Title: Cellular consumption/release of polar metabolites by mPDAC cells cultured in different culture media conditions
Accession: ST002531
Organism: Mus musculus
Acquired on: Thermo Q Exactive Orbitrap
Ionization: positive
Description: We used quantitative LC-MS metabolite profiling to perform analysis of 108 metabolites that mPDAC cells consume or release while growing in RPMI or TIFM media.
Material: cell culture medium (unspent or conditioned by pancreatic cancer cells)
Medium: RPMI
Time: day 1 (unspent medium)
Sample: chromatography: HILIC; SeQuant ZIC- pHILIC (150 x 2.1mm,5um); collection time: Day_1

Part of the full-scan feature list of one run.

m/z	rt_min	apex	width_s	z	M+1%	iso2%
657.547	2.05	1.0e6	17	-	-	-
387.194	2.05	8.9e5	14	-	-	-
525.376	2.05	7.1e5	22	-	-	-
690.533	2.05	6.9e5	28	-	-	-
404.207	2.07	5.6e6	17	1	28	6
292.285	2.07	1.1e6	22	-	-	-
700.590	2.07	9.0e5	21	-	-	-
437.194	2.07	6.7e5	21	-	-	-
416.216	2.09	4.2e6	21	1	15	-
658.543	2.09	3.9e6	21	1	45	10
387.181	2.09	2.2e6	17	-	-	-
374.308	2.09	1.6e6	24	-	-	-
523.360	2.09	9.0e5	26	-	-	-
771.504	2.09	8.8e5	20	-	-	-
544.341	2.11	2.3e6	23	-	-	-
404.220	2.11	1.4e6	16	-	-	-
546.428	2.13	9.4e5	20	-	-	-
316.212	2.13	7.2e5	13	-	-	-
228.196	2.17	1.0e6	28	1	19	-
522.357	2.19	2.8e6	27	-	-	-
544.413	2.19	1.1e6	23	-	-	-
545.345	2.19	8.0e5	25	-	-	-
524.373	2.21	2.2e6	28	-	-	-
452.285	2.21	2.1e6	33	1	29	-
520.341	2.21	9.0e5	26	1	33	-
790.549	2.23	6.9e5	20	-	-	-
496.341	2.25	4.3e6	26	1	28	-
451.289	2.25	6.6e5	29	-	-	-
494.325	2.27	9.0e5	21	-	-	-
226.181	2.37	9.8e5	11	1	18	-
388.255	2.37	8.4e5	11	1	20	-
343.296	2.37	7.3e5	14	1	18	-
244.191	2.39	1.4e6	11	-	-	-
344.228	2.39	1.2e6	11	1	16	-
410.327	2.41	2.2e6	13	1	28	-
300.202	2.45	1.9e6	8	1	16	-
192.160	2.49	3.7e7	8	1	9	1
256.176	2.49	2.8e6	6	1	11	-
239.149	2.49	2.3e6	7	1	12	-
174.149	2.49	1.5e6	8	1	12	-
299.149	2.49	1.1e6	10	1	16	-
316.176	2.49	6.6e5	8	1	20	-
256.166	2.51	1.5e6	11	1	12	-
239.140	2.52	5.0e6	12	1	12	-
195.123	2.52	2.1e6	10	1	8	-
105.043	2.55	1.0e6	77	1	6	-
212.150	2.55	8.8e5	12	-	-	-
261.122	2.55	8.6e5	13	1	14	-
124.087	2.55	7.9e5	51	-	-	-
194.085	2.56	9.5e5	37	-	-	-
88.076	2.56	8.7e5	18	-	-	-
212.096	2.59	1.2e7	49	1	7	4
353.267	2.59	1.5e6	22	-	-	-
171.113	2.61	5.5e6	59	1	8	-
336.361	2.61	1.3e6	34	-	-	-
104.071	2.65	6.6e6	12	-	-	-
202.181	2.71	1.8e6	50	-	-	-
190.108	2.73	2.6e6	46	-	-	-
198.053	2.73	1.7e6	15	1	6	-
104.071	2.75	7.0e6	10	-	-	-
222.053	2.75	1.5e6	15	1	7	-
181.026	2.75	1.1e6	13	1	6	-
104.071	2.87	6.4e6	21	-	-	-
309.134	2.89	7.1e6	17	-	-	-
207.124	3.49	8.4e5	299	1	13	-
202.181	3.51	7.8e6	8	1	11	-
239.139	3.51	6.7e6	8	1	16	-
124.087	3.51	4.5e6	6	1	4	-
190.128	3.51	2.0e6	6	-	-	-
256.166	3.51	1.7e6	10	1	17	-
311.130	3.51	1.3e6	7	-	-	-
141.079	3.51	1.2e6	8	-	-	-
169.134	3.51	7.9e5	8	-	-	-
127.087	3.51	7.3e5	6	-	-	-
129.076	3.53	2.8e8	6	1	0	-
123.056	3.53	1.7e8	6	1	6	-
309.134	3.53	3.3e7	7	-	-	-
163.118	3.53	1.2e7	6	1	2	-
128.072	3.53	1.1e7	6	-	-	-
131.091	3.53	5.8e6	6	-	-	-
149.102	3.53	2.7e6	6	-	-	-
308.131	3.53	2.5e6	7	-	-	-
170.102	3.53	2.3e6	6	-	-	-
83.061	3.53	1.7e6	126	-	-	-
130.073	3.53	1.5e6	7	-	-	-
164.082	3.53	1.3e6	6	1	11	-
113.071	3.53	1.2e6	6	-	-	-
188.121	3.53	1.1e6	6	1	18	-
125.071	3.53	8.8e5	7	-	-	-
124.053	3.53	8.8e5	6	-	-	-
310.132	3.53	6.6e5	7	1	24	-
81.045	3.55	1.3e6	172	-	-	-
171.150	3.57	2.8e6	11	1	10	-
167.093	3.57	2.7e6	8	1	7	-
161.092	3.59	1.1e6	18	1	6	-
196.070	3.61	2.6e6	10	1	4	-
190.050	3.61	9.9e5	10	-	-	-
144.983	3.65	8.0e6	17	1	3	41
104.071	3.65	5.4e6	10	-	-	-
175.109	3.67	1.4e6	11	-	-	-
355.064	3.71	2.5e6	15	1	21	4
166.072	3.77	1.1e6	11	1	3	-
170.074	4.06	8.9e5	14	-	-	-
170.081	4.10	1.4e8	12	1	9	-
152.071	4.10	1.4e7	14	1	8	-
104.071	4.10	6.2e6	58	-	-	-
150.113	4.10	3.1e6	14	1	6	-
274.055	4.10	1.5e6	12	1	6	-
196.078	4.10	1.4e6	12	1	13	-
134.060	4.12	2.4e6	14	-	-	-
139.051	4.18	1.9e6	13	1	7	-
83.061	4.40	1.4e6	17	-	-	-
74.097	4.40	8.5e5	127	-	-	-
232.118	4.44	2.9e6	18	1	10	-
283.123	4.52	2.0e7	17	1	0	1
282.120	4.52	1.5e6	17	-	-	-
146.064	4.52	1.3e6	16	-	-	-
181.109	4.54	6.9e5	15	-	-	-
74.097	4.66	9.2e5	25	-	-	-
294.155	4.80	1.1e6	21	1	15	-
120.104	4.82	1.5e6	13	-	-	-
325.129	4.84	2.3e6	18	-	-	-
83.061	4.84	1.4e6	30	-	-	-
141.079	4.86	2.0e7	16	-	-	-
104.071	4.86	6.0e6	57	-	-	-
140.076	4.86	6.6e5	16	-	-	-
181.109	5.04	1.6e6	14	1	4	-
74.097	5.04	7.9e5	5	-	-	-
88.076	5.08	1.4e6	13	-	-	-
74.097	5.10	8.2e5	31	-	-	-
229.149	5.14	3.9e6	18	-	-	-
114.066	5.14	9.8e5	13	1	7	-
117.085	5.16	9.3e7	14	1	3	-
233.163	5.16	3.8e6	11	1	7	-
149.102	5.16	1.4e6	14	-	-	-
220.118	5.18	9.3e6	18	1	9	-
118.082	5.18	9.0e5	13	1	5	-
242.100	5.20	6.7e5	19	-	-	-
310.129	5.22	1.5e6	20	1	18	-
328.140	5.24	8.0e6	20	1	16	-
245.096	5.34	3.7e6	16	1	11	4
227.085	5.34	7.2e5	16	1	13	-
166.079	5.40	1.4e6	11	-	-	-
410.175	5.40	1.1e6	12	1	22	-
166.087	5.44	1.8e8	17	1	10	-
120.081	5.44	1.6e7	16	1	8	-
175.117	5.44	1.8e6	14	-	-	-
83.061	5.44	1.5e6	20	-	-	-
190.087	5.44	7.2e5	16	1	13	-
207.113	5.46	3.3e6	17	1	13	-
166.096	5.48	8.6e5	18	-	-	-
166.081	5.50	1.1e6	10	-	-	-
211.130	5.72	7.1e5	17	-	-	-
294.155	5.76	4.6e7	25	1	14	2
276.145	5.76	9.2e6	25	1	13	1
150.086	5.76	2.0e6	18	-	-	-
345.087	5.88	7.2e6	26	1	22	-
104.071	5.88	6.6e6	34	-	-	-
164.045	5.90	3.2e6	13	-	-	-
245.126	5.90	1.2e6	14	-	-	-
142.063	5.92	4.6e7	16	-	-	-
205.072	5.92	7.0e5	16	-	-	-
130.159	5.94	4.0e6	26	-	-	-
86.097	6.00	6.8e6	5	-	-	-
273.158	6.02	5.8e6	12	1	7	-
132.116	6.08	1.6e6	6	-	-	-
132.097	6.10	4.5e6	13	-	-	-
132.088	6.10	1.5e6	7	-	-	-
132.093	6.10	8.4e5	15	-	-	-
132.084	6.10	7.6e5	4	-	-	-
172.117	6.10	7.4e5	195	-	-	-
219.126	6.14	3.2e6	15	-	-	-
370.234	6.14	2.5e6	17	-	-	-
132.102	6.16	6.3e8	14	1	7	-
86.097	6.16	2.3e7	13	1	4	-
173.129	6.16	1.0e7	14	1	9	-
138.122	6.16	2.8e6	15	-	-	-
469.437	6.16	7.0e5	19	-	-	-
194.085	6.18	2.6e6	18	1	10	5
133.099	6.18	1.7e6	15	-	-	-
343.190	6.18	1.5e6	15	1	19	-
124.087	6.18	1.0e6	241	-	-	-
132.097	6.20	3.6e6	15	-	-	-
83.061	6.20	1.7e6	105	-	-	-
132.121	6.20	9.9e5	14	-	-	-
132.082	6.20	9.6e5	8	-	-	-
132.109	6.22	1.5e6	13	-	-	-
132.110	6.22	1.1e6	17	-	-	-
268.134	6.22	7.7e5	13	-	-	-
86.097	6.26	1.2e7	11	-	-	-
338.342	6.30	2.1e6	333	-	-	-
172.054	6.32	8.2e5	19	-	-	-
289.119	6.34	8.2e5	20	1	20	-
116.064	6.44	1.2e6	14	-	-	-
204.124	6.46	7.5e5	16	-	-	-
276.196	6.48	1.3e6	293	-	-	-
167.093	6.50	1.1e7	16	-	-	-
185.165	6.50	1.8e6	24	-	-	-
127.073	6.50	9.0e5	13	-	-	-
135.067	6.50	6.6e5	16	-	-	-
